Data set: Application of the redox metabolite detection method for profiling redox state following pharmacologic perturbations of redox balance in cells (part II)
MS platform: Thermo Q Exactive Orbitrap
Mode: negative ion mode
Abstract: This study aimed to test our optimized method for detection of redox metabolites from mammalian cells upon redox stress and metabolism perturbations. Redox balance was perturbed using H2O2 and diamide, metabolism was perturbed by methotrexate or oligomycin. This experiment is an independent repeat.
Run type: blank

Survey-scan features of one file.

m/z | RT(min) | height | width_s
243.160 | 11.81 | 1.8e4 | 9
175.061 | 11.81 | 1.7e4 | 11
159.030 | 11.85 | 2.3e4 | 11
192.103 | 11.85 | 1.7e4 | 15
188.020 | 11.88 | 3.1e4 | 28
99.926 | 11.88 | 3.0e4 | 37
163.040 | 11.88 | 2.9e4 | 107
123.902 | 11.88 | 2.8e4 | 53
130.051 | 11.88 | 2.6e4 | 46
329.875 | 11.88 | 2.5e4 | 7
133.066 | 11.88 | 2.5e4 | 11
238.109 | 11.88 | 2.5e4 | 13
272.922 | 11.88 | 2.3e4 | 24
309.878 | 11.88 | 1.9e4 | 18
229.145 | 11.88 | 1.9e4 | 39
240.144 | 11.88 | 1.9e4 | 20
368.872 | 11.88 | 1.7e4 | 7
209.030 | 11.92 | 3.8e4 | 131
458.827 | 11.92 | 3.5e4 | 46
127.999 | 11.92 | 3.4e4 | 61
197.097 | 11.92 | 2.3e4 | 39
338.858 | 11.92 | 1.9e4 | 10
121.066 | 11.92 | 1.8e4 | 20
388.861 | 11.92 | 1.8e4 | 7
118.927 | 11.96 | 2.7e4 | 83
72.993 | 11.96 | 2.4e4 | 22
258.882 | 11.96 | 2.3e4 | 15
373.857 | 11.96 | 2.3e4 | 7
319.876 | 11.96 | 1.9e4 | 9
344.877 | 11.99 | 2.6e4 | 8
429.034 | 11.99 | 2.3e4 | 53
236.105 | 11.99 | 2.3e4 | 7
165.056 | 11.99 | 2.2e4 | 13
196.903 | 11.99 | 2.1e4 | 18
101.981 | 11.99 | 2.1e4 | 18
362.860 | 11.99 | 2.0e4 | 13
232.925 | 11.99 | 2.0e4 | 9
99.009 | 12.03 | 2.9e4 | 33
125.024 | 12.03 | 2.6e4 | 59
472.823 | 12.03 | 2.1e4 | 8
